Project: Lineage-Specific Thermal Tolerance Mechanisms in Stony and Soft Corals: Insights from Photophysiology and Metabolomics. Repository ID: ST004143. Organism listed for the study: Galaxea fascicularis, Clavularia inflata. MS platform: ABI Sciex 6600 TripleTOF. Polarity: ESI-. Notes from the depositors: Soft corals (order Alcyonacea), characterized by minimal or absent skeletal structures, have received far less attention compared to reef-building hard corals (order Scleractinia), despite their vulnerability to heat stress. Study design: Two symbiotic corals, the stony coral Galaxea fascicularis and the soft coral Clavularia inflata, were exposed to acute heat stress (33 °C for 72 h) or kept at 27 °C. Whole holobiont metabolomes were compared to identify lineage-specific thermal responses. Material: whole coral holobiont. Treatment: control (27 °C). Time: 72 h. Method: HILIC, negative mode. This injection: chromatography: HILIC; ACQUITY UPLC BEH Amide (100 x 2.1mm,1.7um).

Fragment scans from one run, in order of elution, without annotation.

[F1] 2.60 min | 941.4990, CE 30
629.307	5
905.521	14
923.552	14
941.506	1000

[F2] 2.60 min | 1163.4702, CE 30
555.283	805
945.541	161
1163.482	1000

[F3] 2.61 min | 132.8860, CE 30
66.008	101
97.933	368
132.884	1000

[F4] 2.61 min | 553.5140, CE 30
225.009	1000
299.043	824

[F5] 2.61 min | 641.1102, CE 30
521.152	1000
597.189	428
623.181	656

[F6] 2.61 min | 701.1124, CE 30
92.928	1000
561.176	268
591.143	373
623.160	121
625.078	121
643.170	123
650.175	330
665.112	229
665.176	312
701.111	535

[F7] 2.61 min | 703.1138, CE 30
92.927	290
94.924	1000
532.146	122
563.155	168
563.190	126
589.163	129
607.180	240
645.200	135
665.133	91
667.126	479

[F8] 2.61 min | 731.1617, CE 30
122.977	1000
531.175	106

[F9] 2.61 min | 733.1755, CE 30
122.979	64
124.991	1000

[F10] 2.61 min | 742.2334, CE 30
134.047	1000
531.168	489
607.185	666
742.230	48

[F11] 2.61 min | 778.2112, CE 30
531.165	43
607.191	136
643.162	1000

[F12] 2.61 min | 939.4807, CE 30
275.199	7
397.140	12
607.177	6
643.146	18
643.168	43
647.332	15
742.229	7
903.538	8
936.498	8
939.489	1000

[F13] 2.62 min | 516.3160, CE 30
195.974	35
246.987	36
466.337	1000

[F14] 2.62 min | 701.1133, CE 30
92.928	1000
531.175	269
589.120	314
607.183	106
625.113	97
629.160	119
665.116	200
665.169	89
665.205	111
701.110	627

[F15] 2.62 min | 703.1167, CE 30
92.928	409
94.925	1000
531.159	253
591.147	267
607.125	181
607.178	181
609.112	362
643.147	186
645.180	233
703.115	996

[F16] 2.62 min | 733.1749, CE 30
122.978	64
124.990	1000
733.174	60

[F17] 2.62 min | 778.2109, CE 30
607.182	113
643.161	1000
742.235	36

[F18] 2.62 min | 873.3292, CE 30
265.147	1000
607.198	40
643.142	34
643.176	220
742.244	44
821.572	31
873.333	369

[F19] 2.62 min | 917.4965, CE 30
815.578	16
881.528	13
917.503	1000

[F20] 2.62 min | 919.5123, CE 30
379.127	5
633.364	6
655.328	7
883.532	17
919.521	1000

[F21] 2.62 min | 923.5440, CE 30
633.347	9
887.559	7
887.588	10
919.537	6
923.556	1000

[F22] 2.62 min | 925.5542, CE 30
633.343	7
887.586	6
889.589	17
923.531	5
923.558	12
925.563	1000

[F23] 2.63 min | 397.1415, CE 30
198.966	180
291.114	581
353.128	1000

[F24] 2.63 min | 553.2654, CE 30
80.965	9
225.011	15
255.234	7
503.368	18
551.496	14
553.267	1000

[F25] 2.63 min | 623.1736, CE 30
356.986	6
519.185	7
520.190	60
547.159	7
579.170	5
585.196	7
623.179	1000

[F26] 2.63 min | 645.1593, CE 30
505.176	31
531.168	610
532.170	25
533.170	490
535.198	22
563.192	71
565.195	56
607.185	361
609.186	326
645.160	1000

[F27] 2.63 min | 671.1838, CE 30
61.989	131
531.162	331
531.179	171
533.168	451
535.165	92
607.180	421
609.184	391
611.173	122
635.129	112
645.157	1000

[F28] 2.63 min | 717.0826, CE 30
643.160	1000
681.110	201
681.156	224

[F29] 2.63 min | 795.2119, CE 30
99.005	329
128.893	113
187.026	1000
624.173	413
730.956	268

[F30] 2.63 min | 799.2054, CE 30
129.023	314
132.888	159
173.008	121
575.162	331
607.183	567
609.197	455
737.195	1000

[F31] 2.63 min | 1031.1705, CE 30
144.868	55
146.865	74
422.961	189
422.981	1000

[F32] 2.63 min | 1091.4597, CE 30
481.261	9
483.282	40
1091.459	1000

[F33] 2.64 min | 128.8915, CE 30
83.054	130
128.893	1000

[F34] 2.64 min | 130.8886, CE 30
130.893	1000

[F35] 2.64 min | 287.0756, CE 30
99.006	130
156.950	164
232.929	1000

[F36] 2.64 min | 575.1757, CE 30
267.007	156
284.983	121
302.990	1000
303.008	229
539.202	389
539.264	556

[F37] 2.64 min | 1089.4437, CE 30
1051.461	135
1089.430	241
1089.453	1000

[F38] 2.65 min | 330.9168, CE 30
232.932	48
258.923	1000

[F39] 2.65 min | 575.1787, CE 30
129.895	91
210.939	46
267.011	69
284.975	215
302.990	1000
531.167	147
531.301	73
537.224	221
539.222	222
539.250	148

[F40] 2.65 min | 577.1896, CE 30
210.935	122
267.008	110
284.980	427
302.988	542
304.986	1000
462.297	543
539.211	156
541.213	353
541.236	118
541.263	294

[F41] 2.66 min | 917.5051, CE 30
144.873	6
871.516	10
881.521	10
914.541	5
917.511	1000

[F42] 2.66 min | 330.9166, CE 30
258.921	1000

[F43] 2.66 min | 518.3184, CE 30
301.990	37
466.329	1000
468.337	126

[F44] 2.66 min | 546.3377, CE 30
213.938	24
327.232	37
494.329	27
494.358	724
494.408	27
496.372	122
502.338	68
510.208	87
546.332	1000

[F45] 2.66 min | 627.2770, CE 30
494.350	17
547.270	45
559.240	23
627.279	1000

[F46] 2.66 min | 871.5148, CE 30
835.537	13
871.517	1000

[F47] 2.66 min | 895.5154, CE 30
859.545	25
895.526	1000

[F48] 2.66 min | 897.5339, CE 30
633.354	7
861.546	14
861.575	8
894.669	7
897.537	1000

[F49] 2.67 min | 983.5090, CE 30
897.543	189
947.521	15
983.508	1000

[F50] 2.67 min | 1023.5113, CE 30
128.896	6
273.184	11
315.197	38
397.139	39
415.149	48
713.339	49
969.516	17
969.544	21
1023.511	1000

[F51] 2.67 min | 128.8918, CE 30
128.893	1000

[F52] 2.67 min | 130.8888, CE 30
130.889	1000

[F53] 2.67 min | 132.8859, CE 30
97.931	124
132.887	1000

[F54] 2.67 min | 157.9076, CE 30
61.989	1000

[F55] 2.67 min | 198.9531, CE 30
42.002	104
43.001	1000
136.932	188
162.939	307

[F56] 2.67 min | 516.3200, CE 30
466.332	1000

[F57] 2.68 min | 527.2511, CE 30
225.008	9
527.256	1000

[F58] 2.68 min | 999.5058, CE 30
397.125	29
397.142	34
415.149	24
527.243	12
527.265	29
647.329	10
695.312	17
945.496	16
945.527	65
999.518	1000

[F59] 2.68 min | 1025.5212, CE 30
297.188	17
315.195	27
397.134	37
673.344	10
971.528	33
971.563	12
999.501	11
1007.520	10
1022.220	9
1025.528	1000

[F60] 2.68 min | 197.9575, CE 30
42.003	762
61.989	925
162.838	1000

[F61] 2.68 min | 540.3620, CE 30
464.312	41
466.331	1000
540.362	44

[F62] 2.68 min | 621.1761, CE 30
59.015	31
201.147	135
202.158	68
327.224	201
328.241	86
356.985	271
547.362	74
585.192	1000
585.263	77

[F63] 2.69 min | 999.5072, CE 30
289.178	11
397.128	32
415.128	9
415.153	13
647.327	11
669.308	9
945.529	29
945.560	9
963.510	9
999.510	1000

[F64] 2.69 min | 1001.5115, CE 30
289.185	42
397.130	52
399.147	15
675.346	12
687.342	43
945.513	23
945.582	18
947.545	71
999.501	16
1001.514	1000

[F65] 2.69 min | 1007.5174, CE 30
317.208	9
971.522	11
971.543	24
1001.517	38
1007.522	1000

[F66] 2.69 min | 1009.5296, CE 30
317.218	5
697.347	6
973.550	20
1006.303	6
1006.377	7
1009.537	1000

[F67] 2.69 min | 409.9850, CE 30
125.944	145
140.975	460
142.974	541
144.868	233
195.981	452
374.220	1000

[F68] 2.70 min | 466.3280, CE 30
112.043	24
130.844	33
131.872	33
132.074	17
140.009	11
195.979	14
196.039	18
198.934	18
405.277	36
466.325	1000

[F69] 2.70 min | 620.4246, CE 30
201.149	440
218.116	118
283.243	147
327.232	270
327.256	39
418.278	30
436.279	61
546.346	314
584.221	35
620.430	1000

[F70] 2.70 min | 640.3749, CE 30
130.889	85
141.056	199
144.871	42
466.322	67
590.366	273
590.383	1000
590.417	38

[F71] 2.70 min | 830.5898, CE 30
347.261	31
365.276	23
464.297	21
756.570	26
778.562	20
780.544	33
780.588	422
812.519	20
812.582	313
830.588	1000

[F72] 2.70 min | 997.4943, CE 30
397.125	431
415.134	1000
687.331	76
830.583	499
943.505	266
943.521	665

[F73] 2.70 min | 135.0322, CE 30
64.007	34
65.016	560
66.011	107
92.026	1000
99.926	92
107.038	40
108.037	62
133.015	34
135.031	45

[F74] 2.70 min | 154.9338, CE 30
59.014	1000
76.970	208

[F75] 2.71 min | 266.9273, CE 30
130.888	1000

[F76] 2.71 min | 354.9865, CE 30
140.978	1000

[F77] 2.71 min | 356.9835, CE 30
43.000	86
70.950	222
89.971	1000
142.975	788
258.920	636
302.922	917

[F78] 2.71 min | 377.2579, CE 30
123.079	1000
229.177	273

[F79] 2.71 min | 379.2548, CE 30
112.037	150
167.071	183
198.956	1000
283.260	716

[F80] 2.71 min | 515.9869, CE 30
466.330	1000

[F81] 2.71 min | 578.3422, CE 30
141.053	1000
466.343	242
540.238	522

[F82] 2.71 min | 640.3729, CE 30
130.892	42
141.056	170
435.512	68
466.341	177
488.483	36
590.350	40
590.384	1000
590.419	60

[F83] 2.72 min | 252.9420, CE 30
43.000	236
59.014	67
96.962	108
120.974	48
146.867	106
180.945	235
198.951	1000

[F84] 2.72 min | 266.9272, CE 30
135.029	953
148.865	1000

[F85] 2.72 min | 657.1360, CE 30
545.142	55
546.145	74
562.116	75
562.143	150
562.158	38
577.171	95
619.226	39
621.111	99
621.168	316
657.135	1000

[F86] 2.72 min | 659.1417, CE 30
140.006	63
562.161	126
577.167	42
579.186	96
609.404	44
621.122	22
623.155	265
623.180	22
657.477	34
659.133	1000

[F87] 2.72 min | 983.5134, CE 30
291.184	7
947.537	17
980.349	5
983.512	1000

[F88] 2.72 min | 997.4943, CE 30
269.147	14
315.198	110
397.142	156
415.140	51
983.506	194
983.536	78
997.489	1000

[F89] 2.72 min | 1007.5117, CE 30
699.331	12
1007.512	1000

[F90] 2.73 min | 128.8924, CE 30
128.895	1000

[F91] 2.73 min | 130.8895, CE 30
130.890	1000

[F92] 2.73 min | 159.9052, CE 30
45.995	56
61.989	1000
117.929	134

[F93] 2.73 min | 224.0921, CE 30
59.012	1000

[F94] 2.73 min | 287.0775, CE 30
94.030	625
224.952	483
241.102	1000

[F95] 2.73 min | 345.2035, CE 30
42.998	39
74.026	591
130.086	681
143.118	1000
152.074	74
201.025	169
208.141	344
247.125	188
301.176	829
345.206	222

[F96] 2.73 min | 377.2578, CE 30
41.997	251
92.976	746
123.079	429
129.053	879
167.072	1000
193.120	538
283.278	977

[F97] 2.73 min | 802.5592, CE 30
327.239	19
347.251	13
365.269	24
752.533	52
752.561	61
752.583	17
784.542	382
802.559	1000

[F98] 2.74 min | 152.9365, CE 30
108.951	1000

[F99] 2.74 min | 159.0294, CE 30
41.041	126
45.995	89
59.012	151
61.990	696
69.037	571
97.031	1000
99.008	130

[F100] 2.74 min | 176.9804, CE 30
59.013	1000
